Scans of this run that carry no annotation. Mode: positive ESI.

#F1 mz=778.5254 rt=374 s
146.9811 1
184.0729 14
185.0755 1
543.4900 4
573.4861 2
595.4674 9
667.4851 6
681.4685 3
705.5865 52
719.4599 9
726.5510 37
732.5502 10
733.5541 8
778.5349 100

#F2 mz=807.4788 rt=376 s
86.0972 1
124.9993 4
184.0725 100
184.9596 3
185.0752 24
804.9827 12

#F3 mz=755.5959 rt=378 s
124.9998 3
184.0731 100
699.5807 2
717.5882 39
755.6038 49

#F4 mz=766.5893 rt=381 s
184.0728 63
579.5325 43
580.5355 3
581.5394 6
623.5012 86
624.5048 2
625.5099 14
732.5528 2
733.5507 2
758.5672 100
764.5305 100

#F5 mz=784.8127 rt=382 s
124.9997 2
184.0734 100
185.0765 28
186.0781 11
782.0616 6
782.5675 5

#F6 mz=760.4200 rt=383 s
86.0975 2
124.9998 4
184.0729 100
184.9603 1
185.0757 42
186.0775 20
497.3427 1
720.5563 7
758.1401 10

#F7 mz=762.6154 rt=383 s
124.9993 2
184.0727 87
185.0758 33
186.0769 23
187.0800 3
759.5665 3
760.5731 100

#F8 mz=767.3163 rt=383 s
184.0728 19
185.0756 2
758.5674 100
759.5717 27
760.5720 5
761.5754 1
762.5789 32

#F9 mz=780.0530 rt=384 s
184.0726 22
185.0752 2
575.5023 1
597.4825 5
721.4747 5
758.5677 100
759.5693 42
760.5709 10
762.5780 6
767.5756 6

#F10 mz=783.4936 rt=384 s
86.0972 1
124.9996 3
184.0726 100
184.9599 2
185.0753 28
497.3398 1
758.5659 5
759.5687 3
780.5496 6
781.0609 10

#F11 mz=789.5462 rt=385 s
124.9997 2
184.0729 67
185.0752 12
783.5684 100

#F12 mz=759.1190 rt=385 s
86.0976 5
124.9998 11
184.0729 100
184.8501 3
184.8636 3
184.9599 6
185.0747 19
186.1348 2
496.3375 3
497.3410 2
502.3271 1
756.1379 5
756.5530 3
757.1392 9

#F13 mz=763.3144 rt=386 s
184.0730 24
185.0761 10
186.0775 8
187.0798 1
761.5778 100

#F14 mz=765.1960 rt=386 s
184.0731 9
185.0765 5
186.0782 4
187.0801 1
579.5356 3
580.5356 8
623.5074 4
624.5067 18
760.5896 1
761.5751 100
762.5762 8
763.5804 30

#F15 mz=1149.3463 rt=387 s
184.0729 15
580.5361 8
624.5035 7
758.5677 100
759.5696 36
760.5731 5
761.5743 27
763.5813 8
765.5292 10
770.5667 26
780.5487 29
781.5529 28
782.5668 41
783.5715 7

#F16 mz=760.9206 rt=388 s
86.0974 2
124.9996 4
184.0731 100
185.0759 45
186.0775 21
758.1384 8

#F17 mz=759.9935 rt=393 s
86.0977 3
125.0000 7
184.0733 100
184.9607 2
185.0760 39
186.0775 3
496.3396 1
497.3425 2
757.1397 7
758.1419 2

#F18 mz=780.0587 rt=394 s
124.9996 1
146.9812 1
184.0731 58
185.0761 5
575.5031 3
597.4841 11
721.4769 14
758.5688 100
759.5721 46
760.5746 11

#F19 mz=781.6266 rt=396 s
184.0725 37
185.0753 1
339.2867 2
576.5021 2
597.4854 1
598.4850 5
625.5165 33
722.4785 8
746.5650 7
758.5655 10
759.5677 5
760.5753 5
761.5732 2
766.5682 100

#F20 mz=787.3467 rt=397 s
184.0732 100
185.0762 26
186.0772 15
783.5703 88
784.5800 4
785.0651 3

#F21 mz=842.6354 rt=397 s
184.0728 28
605.5458 2
649.5156 4
784.5829 82
786.5905 3
787.5906 34
790.5729 100
842.6334 21

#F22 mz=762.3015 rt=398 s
184.0724 14
185.0757 5
186.0769 5
187.0796 1
266.2831 1
364.2597 12
385.2724 36
508.2821 2
607.5049 8
730.5151 1
748.5253 100

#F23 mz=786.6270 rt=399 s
124.9993 2
184.0730 100
185.0759 38
186.0773 15
748.5250 4
762.5795 6
784.0694 8

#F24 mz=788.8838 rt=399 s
184.0732 45
185.0759 16
186.0769 10
187.0801 1
729.4786 3
785.5883 2
786.0715 1
786.5897 100

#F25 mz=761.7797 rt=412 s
86.0976 2
124.9998 6
184.0728 100
184.8508 3
184.8638 2
184.9599 5
185.0751 30
185.8492 1
186.0764 2
496.3353 2
497.3401 3
505.3448 1
578.5177 2
759.1489 15

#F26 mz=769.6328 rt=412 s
184.0731 100
185.0757 10
628.5352 7
760.5833 48
761.5867 46
762.5884 5
767.1325 3

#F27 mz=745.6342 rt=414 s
184.0728 100
185.0753 10
604.5336 2
743.2031 2

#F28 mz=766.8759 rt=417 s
184.0728 55
625.5190 2
707.5016 1
757.6188 4
758.5679 100

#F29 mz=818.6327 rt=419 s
165.0899 4
184.0724 74
429.3706 46
633.5779 2
677.5453 3
760.5796 100
786.5931 2
810.5958 84
811.5991 1

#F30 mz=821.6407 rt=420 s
184.0724 100
185.0757 10
649.5109 5
760.5798 34
773.5050 5
810.5969 75
811.6005 9
818.6015 89
818.9991 3

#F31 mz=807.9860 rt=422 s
124.9998 2
146.9814 1
184.0733 91
185.0755 3
502.3272 1
506.3593 1
524.3681 2
603.5338 3
625.5158 8
749.5082 10
786.5989 100
787.6021 47
788.6050 13

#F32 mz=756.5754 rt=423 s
184.0721 73
185.0757 1
369.3499 2
607.5439 2
615.5330 1
748.5815 100
754.1611 1
756.5825 99

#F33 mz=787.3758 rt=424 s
86.0974 3
124.9998 6
184.0725 100
184.8492 3
184.8637 3
184.9594 5
185.0748 27
524.3679 2
525.3718 3
604.5344 2
627.5308 3
768.5701 4
785.0801 18

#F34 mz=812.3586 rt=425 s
184.0730 100
185.0756 18
186.0769 5
809.9971 4

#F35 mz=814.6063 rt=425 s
184.0728 30
185.0759 6
186.0774 3
811.6021 4
812.6063 100
814.6149 50

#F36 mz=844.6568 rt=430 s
184.0729 14
252.2683 3
264.2687 26
282.2787 4
516.5123 1
534.5227 7
786.5999 100
844.6476 23

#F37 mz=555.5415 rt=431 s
253.2717 5
254.2784 3
264.2679 22
265.2718 43
266.2748 34
267.2777 13
283.2826 6
284.2845 5
507.5228 3
519.5208 7
535.5318 6
536.5298 4
537.5334 100
555.5428 20

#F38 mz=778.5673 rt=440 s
184.0729 4
361.2737 3
386.2767 2
387.2877 7
389.3051 6
390.2769 3
392.2914 3
418.3071 2
579.5323 7
580.5378 79
637.5540 46
720.5845 3
721.5673 51
778.5731 100

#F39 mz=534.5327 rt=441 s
55.0192 5
143.0176 6
145.0103 4
252.2687 12
264.2685 100
282.2815 20
331.2143 7
516.5137 12
517.4143 17

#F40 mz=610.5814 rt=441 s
59.0629 38
145.0109 4
264.2664 100
282.2817 14
331.2169 8
369.3459 5
516.5150 9
517.4118 8
532.8141 4
534.4634 5
534.5215 91
535.3569 10
575.4932 8
610.5872 29

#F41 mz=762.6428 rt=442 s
125.0001 1
184.0736 100
185.0763 3
186.0778 1
741.6254 1
759.6356 26
760.1567 2

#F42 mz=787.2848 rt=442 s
124.9998 2
184.0735 100
185.0761 21
629.5480 4
762.5978 14
770.6021 33
785.0814 7

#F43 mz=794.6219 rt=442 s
184.0737 100
185.0761 5
653.5476 4
786.5978 3
787.6038 77
792.0582 2

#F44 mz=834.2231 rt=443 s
184.0731 30
299.0621 1
355.0686 3
371.1001 4
429.0914 1
445.1201 1
629.5478 1
651.5320 4
775.5212 4
806.6473 3
812.6145 21
822.6330 63
824.6199 100
834.2181 14

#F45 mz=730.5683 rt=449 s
184.0704 9
308.2933 2
337.2730 7
338.2755 11
339.2775 9
340.2942 1
369.3503 3
392.2873 5
393.2938 8
394.2972 4
589.5505 73
712.5468 1
728.2231 3
730.5660 100

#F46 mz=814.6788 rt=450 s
184.0725 100
185.0753 21
186.0763 10
796.6174 95

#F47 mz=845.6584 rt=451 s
184.0721 14
185.0746 4
186.0771 2
787.5993 11
796.6199 2
814.6205 100

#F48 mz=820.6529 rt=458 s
184.0725 31
439.2031 2
495.2628 9
551.3243 10
575.4976 2
579.5325 3
580.5359 32
607.3890 13
663.4504 43
680.4756 4
721.5034 100
761.5403 2
762.5962 60

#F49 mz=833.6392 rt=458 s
184.0730 12
650.5788 9
721.5039 2
762.6003 4
763.5771 2
764.6033 2
774.5720 13
820.6180 6
822.6346 100
833.6478 74

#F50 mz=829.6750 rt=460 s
184.0728 14
383.1391 3
439.2009 10
495.2643 40
551.3259 36
607.3881 46
649.6296 2
663.4514 100
667.6438 6
829.6770 47

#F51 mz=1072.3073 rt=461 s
299.0607 4
355.0688 16
371.0999 18
429.0878 10
445.1200 11
503.1042 5
630.6171 20
648.6267 4
790.6229 4
848.6514 66
954.7245 23
972.7325 30
1037.2686 10
1072.3066 100

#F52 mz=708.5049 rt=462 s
337.2729 44
339.2894 71
429.3704 3
495.2628 6
551.3265 6
601.5176 100
607.3863 7
619.5268 26
625.5181 12
636.5531 64
643.5267 8
660.5596 12
663.4496 22
708.5082 39

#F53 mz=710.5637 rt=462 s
337.2720 34
339.2881 57
369.3510 33
495.2639 14
551.3292 16
601.5181 100
607.3869 14
619.5247 18
625.5154 13
636.5530 52
643.5295 8
660.5536 17
663.4496 40
708.5084 58

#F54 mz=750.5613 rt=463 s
88.1126 16
337.2743 33
339.2882 49
369.3508 78
551.3268 16
601.5148 100
607.3870 18
619.5277 26
625.5168 20
636.5558 73
660.5530 16
663.4524 43
708.5052 65
750.5571 65

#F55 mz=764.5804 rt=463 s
184.0723 100
185.0746 20
337.2731 18
339.2876 27
369.3491 39
551.3232 13
601.5149 74
607.3908 15
619.5270 19
636.5516 43
660.5572 13
663.4514 31
708.5114 38
750.5548 79

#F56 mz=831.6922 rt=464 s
184.0724 18
638.5819 6
762.5751 12
763.5989 6
773.6478 4
788.6121 10
814.6286 100
815.6366 1
821.6437 48
831.6927 24

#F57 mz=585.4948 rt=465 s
59.0622 15
133.0997 6
135.1170 10
147.1182 12
149.1341 5
161.1339 6
175.1480 7
189.1644 8
193.1916 6
233.2209 5
273.2529 5
369.3495 100
550.4953 11
585.4958 16

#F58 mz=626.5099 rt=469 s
149.0224 100
167.0341 15
181.0432 2
191.0717 8
209.0781 9
241.1423 3
243.2013 2
279.1593 11
369.3499 25
370.2215 2
390.0501 1
391.2888 20
436.3524 5
591.5190 3

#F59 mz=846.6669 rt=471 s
184.0722 30
185.0749 3
782.6545 2
787.5552 1
788.6115 23
800.6684 100

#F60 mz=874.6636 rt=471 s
184.0724 20
787.6595 1
788.6148 18
789.5921 1
790.6157 6
800.6683 24
816.6387 2
846.6396 12
848.6520 100
874.6658 41

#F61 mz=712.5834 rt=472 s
121.1091 3
123.1195 6
133.0959 4
135.1158 11
137.1315 10
145.1029 4
147.1184 14
161.1285 5
243.2027 4
309.2022 16
339.2831 7
367.3352 9
369.3501 100
712.5857 27

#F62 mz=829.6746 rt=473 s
184.0726 14
712.5793 2
766.5485 2
813.6811 1
814.6811 2
825.6653 100
829.6768 16

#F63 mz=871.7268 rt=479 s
184.0728 9
652.5969 16
776.5884 29
809.6490 2
813.6152 1
813.6800 44
835.6626 100
871.7303 6

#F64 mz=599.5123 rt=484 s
59.0628 100
231.0970 10
599.5101 63

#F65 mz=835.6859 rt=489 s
184.0730 11
603.5324 3
643.5247 3
652.5983 48
776.5909 85
827.6962 100
832.9864 3

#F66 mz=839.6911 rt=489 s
184.0728 8
652.5967 19
776.5895 29
827.6954 3
835.5971 1
835.6638 100
839.6953 27

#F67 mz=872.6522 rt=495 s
184.0728 12
185.0761 1
667.6022 1
689.5787 4
758.5664 2
813.5698 17
813.6796 2
814.6806 27
815.6878 1
816.6769 82
823.6621 1
872.6445 100

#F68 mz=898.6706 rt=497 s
184.0732 14
369.3511 8
547.4694 3
576.5302 6
577.4433 2
589.4578 4
589.5299 5
625.5270 3
629.4705 3
815.5833 2
816.6473 6
839.5880 10
874.6650 100
898.6642 65

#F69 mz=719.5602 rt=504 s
161.1317 3
293.2097 6
351.2142 5
367.3342 5
369.3507 79
370.3546 6
381.3168 3
477.4167 3
550.6259 91
581.5364 7
661.5490 10
669.5428 8
696.5869 43
719.5521 100

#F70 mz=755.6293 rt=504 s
59.0626 7
293.2092 3
351.2139 5
367.3362 3
369.3508 30
370.3553 3
550.6267 41
581.5375 5
661.5551 5
679.5586 2
696.5596 4
696.5909 17
719.5527 100
755.6216 29

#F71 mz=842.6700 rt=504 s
184.0723 30
351.2151 3
369.3507 18
370.3527 3
550.6254 21
581.5374 3
661.5427 2
696.5874 13
719.5549 72
755.4935 2
755.6273 44
784.5854 5
824.6959 3
842.6588 100

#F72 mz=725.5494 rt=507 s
147.0438 3
165.0538 8
203.1058 4
221.1166 11
259.1685 12
277.1761 2
357.2022 5
369.3482 2
370.3526 4
473.3991 6
529.4584 44
559.4084 2
666.4760 2
725.5463 100

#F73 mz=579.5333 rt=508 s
149.0234 100
165.0877 5
167.0329 48
191.0713 5
204.0801 5
207.0598 4
209.0796 15
279.1584 17
391.2816 61
429.3719 36
436.3442 57
478.3947 14
478.4127 8
579.5383 56

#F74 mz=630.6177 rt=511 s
133.0818 5
143.0150 30
149.0218 33
150.0269 19
151.0289 23
161.0216 7
169.0384 4
252.2689 14
264.2676 47
282.2803 14
393.2855 17
515.4139 13
612.6083 14
630.6118 100

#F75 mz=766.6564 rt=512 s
184.0722 7
369.3496 27
467.3676 4
493.3860 3
577.5144 3
644.5912 2
663.5760 3
698.6038 17
706.5753 5
706.6797 4
726.5540 2
726.6354 100
763.6130 41
766.6567 8

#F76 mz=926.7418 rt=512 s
184.0728 31
293.2116 3
369.3477 4
599.5031 4
627.4592 4
629.4761 8
631.4906 2
698.6033 4
726.6356 27
763.6075 8
766.6422 2
786.5969 100
841.7101 66
926.7334 31

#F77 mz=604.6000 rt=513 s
147.1159 10
149.1332 3
161.1295 5
175.1483 4
233.2295 4
236.2376 4
250.2540 4
254.2486 3
264.2705 8
298.3386 3
369.3492 63
550.6251 100
586.5950 4
604.6036 15

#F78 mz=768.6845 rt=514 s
88.1129 5
335.2163 2
369.3513 10
550.6201 2
663.5679 2
687.5625 2
703.5602 50
722.6063 6
739.6334 100
768.6855 13

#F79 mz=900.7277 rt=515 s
627.4589 1
654.6154 17
778.6051 30
815.6999 1
837.6805 100

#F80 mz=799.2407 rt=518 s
59.0624 4
184.0729 31
239.0938 2
299.0611 9
355.0702 3
359.0276 6
391.2854 5
392.2855 4
415.0365 3
429.0867 5
503.1061 10
758.2195 100
758.5671 67
799.2451 31

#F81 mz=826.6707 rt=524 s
184.0729 7
250.2527 4
252.2682 3
264.2689 27
282.2787 4
369.3478 5
579.5330 19
600.6047 9
618.6180 100
636.6276 19
694.5392 4
694.6827 13
815.6965 4
826.6703 27

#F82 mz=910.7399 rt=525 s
184.0735 3
575.5013 7
577.5150 5
595.4711 3
613.4808 5
630.4785 4
631.4816 5
851.7057 3
852.6758 3
869.7204 8
875.7079 27
878.6963 29
900.6768 20
904.7331 100

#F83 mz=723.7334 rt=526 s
333.2019 15
369.3501 20
370.3526 11
371.3563 3
372.3635 1
645.5538 1
663.5630 2
688.5729 1
698.6022 4
701.5453 100
701.6193 2

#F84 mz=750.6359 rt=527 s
359.2180 4
369.3494 15
370.3528 9
688.5530 1
698.5922 2
701.5457 31
723.6075 2
724.3265 1
724.6113 1
726.5430 4
726.6348 100
727.5589 31
727.6387 91
750.6384 13

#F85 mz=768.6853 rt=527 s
88.1130 20
89.1168 1
184.0721 2
359.2147 1
369.3510 5
370.3534 2
579.5268 1
701.5444 13
726.6345 41
727.5583 13
727.6375 40
750.5541 2
750.6371 8
768.6802 100

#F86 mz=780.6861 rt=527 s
102.1275 10
184.0723 2
369.3499 2
597.4848 1
701.5471 6
721.4800 1
726.6346 19
727.5585 7
727.6386 17
750.5563 2
750.6335 4
768.5833 5
768.6807 100
780.6797 34

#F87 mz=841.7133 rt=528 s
184.0723 33
369.3489 3
701.5445 6
721.4769 4
726.6349 19
727.5646 6
727.6374 18
750.6379 4
768.5844 7
768.6799 100
780.5497 37
780.6810 70
823.7191 4
841.7095 99

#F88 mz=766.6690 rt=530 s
88.1138 30
335.2181 2
369.3519 8
645.4355 2
703.5627 70
705.4987 1
722.6001 3
739.6326 100
766.6685 89

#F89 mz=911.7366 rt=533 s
573.4866 1
574.4866 1
576.5057 1
655.4888 1
724.6212 2
737.6135 7
792.6187 1
851.6950 12
876.7122 5
891.7027 57
911.7294 100

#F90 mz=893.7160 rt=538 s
184.0723 9
575.4974 1
613.4752 1
672.6255 16
708.6130 3
708.6951 16
854.6970 100
893.7183 79

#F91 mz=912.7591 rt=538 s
573.4844 2
575.5023 3
595.4701 7
597.4847 7
599.5018 4
601.5172 6
672.6234 3
708.6948 3
854.6982 28
859.7148 2
877.7267 100
893.7180 55
894.7579 2
895.7285 2

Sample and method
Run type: pooled QC
Project: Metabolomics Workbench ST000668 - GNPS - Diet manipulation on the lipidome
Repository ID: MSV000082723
